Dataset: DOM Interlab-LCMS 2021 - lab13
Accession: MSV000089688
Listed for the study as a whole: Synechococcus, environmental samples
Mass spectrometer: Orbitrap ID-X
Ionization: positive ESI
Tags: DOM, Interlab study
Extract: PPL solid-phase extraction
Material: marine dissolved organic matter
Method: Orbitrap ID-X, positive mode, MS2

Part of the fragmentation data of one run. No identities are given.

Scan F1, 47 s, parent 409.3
165.1 999
81.0 475
91.1 448
223.1 361
225.1 201
97.0 160
83.0 134
205.2 133
273.2 130
159.1 128
283.1 99
173.5 77
233.1 69
99.0 68

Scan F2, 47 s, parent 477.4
165.1 999
81.0 974
223.1 634
225.1 422
83.0 317
291.2 283
283.1 280
97.0 254
233.1 196
293.2 171
341.1 151
91.1 133
351.2 110
281.1 99

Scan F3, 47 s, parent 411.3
81.0 999
165.1 491
83.0 305
225.1 219
217.1 141
223.1 110
167.1 78
285.1 77
255.1 73
91.1 66
295.1 65
97.0 58
283.1 57
139.0 50

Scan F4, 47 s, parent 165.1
165.1 999
101.1 210
165.1 201
63.0 116
100.1 103
165.2 48
83.1 43
103.1 41
63.1 41
119.2 41
142.2 36
61.1 24
165.3 23
124.2 18

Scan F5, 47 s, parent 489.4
81.0 999
255.1 455
257.1 422
197.1 350
139.0 191
199.1 191
83.0 174
141.0 66
165.1 56
373.1 53
315.1 42
353.2 28
313.1 26
97.0 25

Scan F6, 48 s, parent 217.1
81.0 999
217.3 481
217.3 268
199.2 234
91.1 213
217.3 135
82.1 126
173.5 83
97.2 66
125.1 66
139.2 63
173.5 60
93.2 50
121.2 47

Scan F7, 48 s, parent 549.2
81.0 999
257.1 489
83.0 347
199.1 334
307.2 330
197.1 250
173.5 248
255.1 230
259.1 180
315.1 168
165.1 167
365.2 152
139.0 110
373.1 90

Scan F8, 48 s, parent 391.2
149.2 999
81.0 537
391.6 137
167.2 105
71.2 93
97.0 85
165.1 78
83.0 76
197.1 63
99.0 47
259.4 47
157.1 43
217.3 43
293.1 39

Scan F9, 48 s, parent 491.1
81.0 999
257.1 617
307.2 379
165.1 348
83.0 302
199.1 300
197.1 251
255.1 240
259.1 195
173.5 193
139.0 145
141.0 136
365.2 94
365.5 62

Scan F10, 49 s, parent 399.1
165.1 999
223.1 458
81.0 217
173.5 158
165.1 151
281.1 146
225.1 119
283.1 112
83.0 80
245.1 71
181.1 60
173.5 46
341.1 44
97.0 40

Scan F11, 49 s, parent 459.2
165.1 999
223.1 694
225.1 412
81.0 336
283.1 281
281.1 144
341.1 129
83.0 118
343.1 111
401.5 96
379.5 95
173.5 92
265.3 69
146.8 67

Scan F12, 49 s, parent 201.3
201.3 999
186.3 819
137.2 112
150.2 72
102.2 63
132.1 54
81.2 45
165.3 43
123.2 37
95.2 34
201.3 29
183.3 28
62.1 26
168.3 25

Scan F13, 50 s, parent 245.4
245.4 999
186.3 386
230.3 187
72.2 79
209.3 66
137.2 56
184.3 44
199.3 35
245.4 34
150.2 31
151.2 24
227.3 18
197.3 17
168.3 15

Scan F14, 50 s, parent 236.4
236.4 999
138.2 212
236.4 195
126.2 169
84.1 91
144.2 87
58.1 57
186.3 53
60.1 51
204.3 51
57.1 49
168.2 48
236.3 42
100.2 41

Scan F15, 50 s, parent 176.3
176.3 999
117.2 919
85.1 342
84.1 202
116.2 103
176.3 91
60.1 85
102.2 72
56.1 60
74.1 57
102.2 56
144.2 54
144.2 50
57.1 48

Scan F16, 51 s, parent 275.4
275.4 999
260.4 179
200.3 142
229.3 53
167.2 48
227.3 38
213.3 36
211.3 27
228.3 25
275.3 24
152.2 22
212.3 20
201.3 20
239.3 19

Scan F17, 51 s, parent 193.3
131.2 999
57.1 337
71.1 296
103.1 162
61.1 134
71.1 86
113.2 68
99.1 50
193.3 45
59.1 38
193.3 31
75.1 27
117.2 24
193.3 20

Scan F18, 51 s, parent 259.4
259.4 999
184.3 279
244.3 273
213.3 117
185.3 60
223.3 51
212.3 38
151.2 21
199.3 18
170.2 17
163.2 16
208.3 15
211.3 14
214.3 13

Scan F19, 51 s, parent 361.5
361.5 999
269.4 258
328.5 94
296.4 73
346.5 57
268.4 51
244.3 42
315.4 29
270.4 27
184.3 27
297.4 24
287.4 20
293.4 20
331.5 19

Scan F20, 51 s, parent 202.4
202.4 999
102.2 564
62.1 236
85.1 67
57.1 36
123.2 34
84.2 26
81.2 20
146.3 17
202.3 15

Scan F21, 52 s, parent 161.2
99.1 999
161.2 957
71.1 687
61.1 265
69.1 35

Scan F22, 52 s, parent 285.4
285.4 999
197.3 192
270.4 170
239.3 147
225.3 121
252.4 114
224.3 103
239.4 84
226.4 51
195.3 25
244.3 25
253.4 21
285.4 18
138.2 16

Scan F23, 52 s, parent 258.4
184.3 999
244.3 987
258.4 791
213.3 528
217.3 281
185.3 260
104.2 211
212.3 193
223.3 181
199.3 79
241.4 77
208.3 70
258.4 64
170.2 63

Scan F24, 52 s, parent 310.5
310.5 999
292.4 675
278.4 335
310.5 321
130.2 280
74.1 225
116.2 184
260.4 176
274.4 160
146.2 147
158.2 130
87.1 129
310.5 121
98.2 107

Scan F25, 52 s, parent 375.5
375.5 999
331.5 160
316.4 82
256.4 52
310.4 50
257.4 48
342.5 48
244.3 47
360.5 47
375.5 43
315.4 42
311.4 33
85.1 33
283.4 32

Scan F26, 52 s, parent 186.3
138.2 999
144.2 615
126.2 404
98.2 296
96.1 295
186.3 268
186.3 191
168.2 142
84.1 133
97.1 114
60.1 111
109.1 97
81.1 80
80.1 66

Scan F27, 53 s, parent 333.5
333.5 999
333.5 170
230.4 105
186.3 93
255.4 70
274.4 55
300.4 51
333.4 34
256.4 33
197.3 32
303.4 31
318.4 30
212.3 29
333.5 29

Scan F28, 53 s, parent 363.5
363.5 999
363.5 337
271.4 117
363.6 83
363.4 71
330.5 65
269.4 60
348.5 44
298.4 41
270.4 37
187.2 26
317.4 24
126.2 22
244.3 22

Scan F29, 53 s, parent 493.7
493.7 999
347.5 174
361.5 123
258.4 71
348.5 41
269.4 30
493.6 29
126.2 24
333.5 23
419.6 22
493.5 18
493.7 17
138.2 17
362.5 16

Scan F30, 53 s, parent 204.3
138.2 999
126.2 544
144.2 470
84.1 450
96.1 203
98.2 168
168.2 121
186.3 106
97.1 103
60.1 83
204.3 82
85.1 76
69.1 67
204.3 67

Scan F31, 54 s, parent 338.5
338.5 999
160.3 360
174.3 304
338.5 244
320.5 201
88.2 175
306.5 172
192.3 160
74.1 143
118.2 141
98.2 117
85.1 106
338.5 102
144.2 95

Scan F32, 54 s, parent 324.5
324.5 999
306.5 457
130.2 377
292.4 363
85.1 275
74.1 175
324.5 161
160.3 160
324.5 153
274.4 133
146.2 125
127.2 119
87.1 111
97.1 104

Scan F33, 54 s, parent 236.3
236.4 999
138.2 882
126.2 744
84.1 449
236.4 432
144.2 358
236.4 247
186.3 201
204.3 189
96.1 154
168.2 150
236.3 140
98.2 134
97.1 87

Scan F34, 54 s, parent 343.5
343.5 999
297.4 127
85.1 103
328.5 102
297.4 80
255.4 75
310.4 66
283.4 60
163.2 57
145.2 56
282.4 52
97.1 49
87.1 46
253.4 45

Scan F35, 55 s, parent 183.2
114.1 999
132.1 530
73.0 203
160.1 187
57.0 136
123.2 124
91.0 120
119.1 113
142.1 108
155.1 84
95.2 58
81.2 38
151.2 38
183.3 38

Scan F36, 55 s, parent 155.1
114.1 999
73.0 924
91.0 754
132.1 565
109.1 167
114.2 104
155.1 95
155.2 51
155.3 47
67.1 43
95.1 40
81.2 39
95.1 37
155.2 31

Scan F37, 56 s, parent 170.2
128.2 999
115.1 884
111.2 808
83.1 618
56.0 380
84.1 340
170.3 301
110.2 298
129.1 277
82.1 267
170.3 267
55.1 198
152.2 168
147.1 166

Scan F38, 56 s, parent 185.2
85.0 999
103.1 241
125.2 133
144.1 112
121.1 110
118.1 108
97.2 101
107.2 78
126.1 77
111.2 76
117.1 65
167.3 62
57.1 57
84.1 57

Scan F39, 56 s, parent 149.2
87.1 999
123.2 824
114.1 585
78.1 508
95.2 462
128.1 454
98.6 401
100.1 387
105.2 302
67.1 278
81.2 275
105.1 245
89.1 218
87.1 183

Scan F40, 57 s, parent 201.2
132.1 999
150.1 573
178.2 227
160.1 168
116.1 160
201.3 130
123.2 130
186.3 119
81.2 117
151.2 114
173.2 109
114.1 108
95.2 104
134.1 81

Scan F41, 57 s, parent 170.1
115.1 999
128.2 659
129.1 549
83.1 494
111.2 447
56.0 335
97.1 314
84.1 251
110.2 231
170.3 216
147.1 169
170.3 138
55.1 134
170.2 111

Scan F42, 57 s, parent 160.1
132.1 999
114.1 468
150.1 450
73.0 328
91.0 180
57.0 165
160.3 123
160.2 82
60.1 81
116.1 80
74.1 64
86.1 62
160.1 55
155.1 54

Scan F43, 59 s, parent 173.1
150.1 999
132.1 967
91.0 939
114.1 536
150.1 511
115.1 470
132.1 400
73.0 380
56.0 326
173.2 317
91.0 286
99.1 283
109.0 220
92.0 177

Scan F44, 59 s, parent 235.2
194.1 999
114.1 460
171.1 378
189.1 317
212.2 250
132.1 105
235.4 61
235.4 54
73.0 52
91.0 31
133.2 28
175.2 26
173.5 23
175.3 23

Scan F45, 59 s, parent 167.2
85.0 999
103.1 252
107.2 151
167.3 133
149.2 125
139.2 101
57.1 95
121.1 94
93.2 90
79.1 88
109.2 85
57.0 78
121.2 72
149.2 69

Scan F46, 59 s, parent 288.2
209.1 999
227.1 423
265.1 406
237.1 259
191.1 161
255.1 146
173.5 130
229.2 126
247.1 113
95.2 83
121.1 69
239.4 63
181.2 62
206.1 61

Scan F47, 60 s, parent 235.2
212.2 999
189.1 616
194.1 421
114.1 373
132.1 207
171.1 92
235.4 76
235.4 73
235.2 64
207.1 48
173.5 46
73.0 44
155.1 32
133.2 28

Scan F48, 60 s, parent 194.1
112.1 999
71.0 353
194.3 264
89.0 242
130.1 238
194.3 206
171.1 188
130.1 157
194.1 149
189.1 139
194.3 126
132.2 105
173.5 88
135.2 80

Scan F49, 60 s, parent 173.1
132.1 999
91.0 552
114.1 532
132.1 394
150.1 361
115.1 330
73.0 312
56.0 196
91.0 195
99.1 183
150.1 175
155.1 175
67.1 135
109.2 133

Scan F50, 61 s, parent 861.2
173.5 999
173.5 564
145.2 488
325.4 389
138.2 242
204.3 236
163.2 220
127.2 220
783.0 159
808.9 159
97.1 138
560.8 134
493.5 133
847.7 133

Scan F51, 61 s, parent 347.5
347.5 999
255.4 106
288.4 74
314.4 61
211.3 59
269.4 46
270.4 37
186.3 33
332.5 31
282.4 28
244.3 26
317.4 25
257.4 24
279.4 23

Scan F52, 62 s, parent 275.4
275.4 999
260.4 183
200.3 153
275.4 58
229.3 50
167.2 47
213.3 42
211.3 33
227.3 30
194.1 25
201.3 23
138.2 22
152.2 20
275.3 20

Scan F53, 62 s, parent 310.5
310.5 999
278.4 626
292.4 620
74.1 371
116.2 340
146.2 328
158.2 299
260.4 292
310.5 210
274.4 204
84.1 156
242.3 154
98.2 151
218.3 149

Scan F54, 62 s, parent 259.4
259.4 999
184.3 262
244.3 261
213.3 111
185.3 58
223.3 55
212.3 37
151.2 23
199.3 17
163.2 16
170.2 16
183.3 15
208.3 14
214.3 13

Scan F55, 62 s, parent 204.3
138.2 999
126.2 485
144.2 402
84.1 360
96.1 210
98.2 151
168.2 100
186.3 90
97.1 79
60.1 68
204.3 61
109.1 57
69.1 51
81.1 42

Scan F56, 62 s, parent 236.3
138.2 999
126.2 597
144.2 387
84.1 326
186.3 205
168.2 190
204.3 168
96.1 129
98.2 124
236.4 123
97.1 63
60.1 58
236.4 40
109.1 39

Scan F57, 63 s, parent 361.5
270.4 999
329.5 490
269.4 424
297.4 356
347.5 277
316.4 144
271.4 140
245.4 138
298.4 109
294.4 93
244.3 90
332.5 89
330.5 84
287.4 81

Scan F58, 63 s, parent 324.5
324.5 999
306.5 577
292.4 548
130.2 491
146.2 467
74.1 279
160.3 254
85.1 235
274.4 199
87.1 171
116.2 152
98.2 130
118.2 126
84.1 111

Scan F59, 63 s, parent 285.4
285.4 999
197.3 184
270.4 172
239.3 142
252.4 101
225.3 95
239.4 90
224.3 81
226.4 49
253.4 23
195.3 22
138.2 18
285.4 18
267.4 13

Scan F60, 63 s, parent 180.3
180.3 999
107.2 208
180.3 172
121.2 100
120.2 44
110.1 29
57.0 19
148.2 17
180.3 16
180.2 14
153.2 11
137.2 11
116.1 5
114.1 4

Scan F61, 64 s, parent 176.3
84.1 999
116.2 415
144.2 269
56.1 225
176.3 83
159.2 65
158.2 53
144.2 39
74.1 37
98.2 36
102.2 24
99.1 24
176.3 21
176.3 20

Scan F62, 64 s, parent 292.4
292.4 999
292.4 742
116.2 204
292.4 179
74.1 177
274.4 150
292.5 134
130.2 129
260.4 109
285.4 104
255.4 82
111.2 79
87.1 77
242.3 68

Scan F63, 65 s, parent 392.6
149.2 999
392.6 651
150.2 478
392.6 477
173.5 450
392.5 197
246.3 185
170.2 184
71.2 164
160.3 161
138.2 160
146.2 133
128.2 129
126.2 124

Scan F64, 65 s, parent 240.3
240.4 999
240.4 271
155.2 210
163.1 135
145.1 127
130.1 110
85.1 100
176.2 100
240.3 98
158.1 79
240.4 78
148.1 60
222.3 52
240.4 52

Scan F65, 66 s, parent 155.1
114.1 999
73.0 994
91.0 885
132.1 642
109.1 186
95.1 92
95.1 90
114.2 77
155.2 70
155.1 69
67.1 51
99.1 50
155.2 46
71.1 43

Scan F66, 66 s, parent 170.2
128.2 999
111.2 672
83.1 636
170.3 548
115.1 431
152.3 338
110.2 279
82.1 264
138.2 223
129.1 220
86.1 215
170.2 215
84.1 188
55.1 172

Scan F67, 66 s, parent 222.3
222.4 999
222.3 768
112.1 346
140.1 207
204.3 89
158.1 78
140.2 75
148.2 67
119.2 64
222.3 63
130.1 61
204.3 56
178.3 52
91.1 51

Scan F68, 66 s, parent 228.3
228.3 999
168.3 721
122.2 567
150.2 227
80.1 213
228.4 191
126.2 190
88.1 170
95.2 144
228.3 135
210.3 112
182.3 100
228.5 97
120.1 87

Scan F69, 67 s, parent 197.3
65.1 999
197.3 464
93.1 371
114.1 364
129.1 303
99.1 301
197.3 174
73.0 173
179.3 160
91.0 129
123.2 128
133.2 121
119.2 113
137.2 112

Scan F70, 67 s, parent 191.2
65.1 999
99.1 373
93.1 359
129.1 313
191.2 177
73.1 72
111.2 56
63.1 51
106.1 47
191.3 45
83.1 44
191.3 40
191.3 29
85.1 29

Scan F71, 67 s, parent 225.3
207.3 999
225.3 859
123.2 712
114.1 699
225.3 447
85.0 373
225.4 352
147.2 282
162.2 261
165.3 261
118.1 245
142.1 236
144.1 224
225.4 192

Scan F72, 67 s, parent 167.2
85.0 999
103.1 229
135.2 225
167.2 167
107.2 141
121.1 99
93.2 97
149.2 95
79.1 92
57.1 81
139.2 77
57.0 73
109.2 66
121.2 59

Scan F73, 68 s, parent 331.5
331.5 999
316.4 250
256.4 193
257.4 123
129.2 86
285.4 71
209.3 50
149.2 49
173.5 48
168.2 41
331.5 39
272.4 29
99.1 28
225.3 26

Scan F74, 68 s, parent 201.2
132.1 999
116.1 422
160.1 300
70.1 212
150.1 177
114.1 160
123.2 97
201.3 90
95.2 86
81.2 76
178.2 74
151.2 65
201.3 65
142.1 57

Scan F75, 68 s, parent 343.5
343.5 999
297.4 110
297.4 79
283.4 73
328.5 72
255.4 71
310.4 66
282.4 54
253.4 32
247.4 31
284.4 28
311.4 28
251.4 19
193.3 17

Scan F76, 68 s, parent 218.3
138.2 999
126.2 505
218.3 383
177.1 360
84.1 320
99.1 305
144.2 300
98.2 231
96.1 211
115.1 184
218.4 170
85.1 156
102.2 149
168.2 114

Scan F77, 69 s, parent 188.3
85.1 999
111.2 625
83.1 516
128.2 480
60.1 465
72.1 336
84.1 281
129.2 255
146.2 236
188.3 192
188.3 181
55.1 172
86.1 169
170.2 168

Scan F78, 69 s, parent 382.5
138.2 999
204.3 847
186.3 615
144.2 417
126.2 403
168.2 313
98.2 106
190.3 88
84.1 87
205.3 84
139.2 68
382.6 67
111.2 64
332.5 60

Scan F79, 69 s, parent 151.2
89.1 999
123.2 111
87.1 102
151.3 94
151.2 93
151.2 53
95.2 52
151.2 49
114.1 47
67.1 47
78.1 43
98.6 42
105.2 41
89.6 39

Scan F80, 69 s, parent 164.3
164.3 999
164.3 567
149.2 100
100.1 95
164.2 61
164.2 35
149.2 34
121.2 32
121.2 30
123.2 28
82.1 21
120.2 19
146.8 18
162.2 18

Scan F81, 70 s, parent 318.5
318.5 999
318.4 446
273.1 302
173.5 261
301.4 176
70.1 157
255.4 147
318.5 127
166.2 99
140.2 97
287.4 96
217.3 95
72.2 95
102.2 94

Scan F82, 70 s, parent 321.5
235.3 999
253.4 920
321.5 850
193.3 777
194.3 745
321.5 721
321.5 618
290.4 509
195.3 422
303.5 411
321.4 379
289.4 367
271.4 306
162.3 290

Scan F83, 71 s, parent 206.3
206.3 999
206.3 559
114.2 488
74.1 485
99.1 397
156.2 339
118.2 335
206.4 297
71.1 203
86.2 203
174.3 156
88.2 133
97.2 125
97.1 106

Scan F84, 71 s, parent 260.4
260.4 999
214.3 330
152.2 247
182.3 152
224.3 135
154.2 133
160.3 88
200.3 78
186.3 73
164.2 68
122.2 67
136.2 64
212.3 58
124.2 55

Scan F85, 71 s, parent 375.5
375.5 999
331.5 163
316.4 97
257.4 53
244.3 51
310.4 50
256.4 49
342.5 44
360.5 41
311.4 35
283.4 32
315.4 31
332.5 25
184.3 20

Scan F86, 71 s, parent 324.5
292.4 999
324.5 733
130.2 672
324.5 485
87.1 254
146.2 213
324.5 170
260.4 163
98.2 147
274.4 133
74.1 131
293.4 116
324.5 104
84.1 101

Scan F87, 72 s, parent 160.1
160.2 999
132.1 209
114.1 172
132.2 171
130.2 113
73.0 66
57.0 62
91.0 43
115.2 40
116.1 37
143.2 27
150.1 26
117.2 24
160.3 24

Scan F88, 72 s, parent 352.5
174.3 999
352.5 764
352.5 534
88.2 205
98.2 202
160.3 190
74.1 186
352.5 178
320.5 177
132.2 166
118.2 143
112.2 138
100.2 116
85.1 115

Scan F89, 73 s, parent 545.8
286.4 999
260.4 373
287.4 203
173.5 128
261.4 52
85.1 26
214.3 23

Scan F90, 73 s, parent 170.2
83.1 999
84.1 845
128.2 753
115.1 690
111.2 686
110.2 462
170.3 368
170.3 355
82.1 311
170.2 309
55.1 281
86.1 271
129.1 269
170.3 218

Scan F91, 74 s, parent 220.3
220.4 999
188.3 394
128.2 296
110.2 276
220.3 228
60.1 191
84.1 190
170.2 180
146.2 177
220.4 164
83.1 153
86.1 145
152.2 111
111.2 111
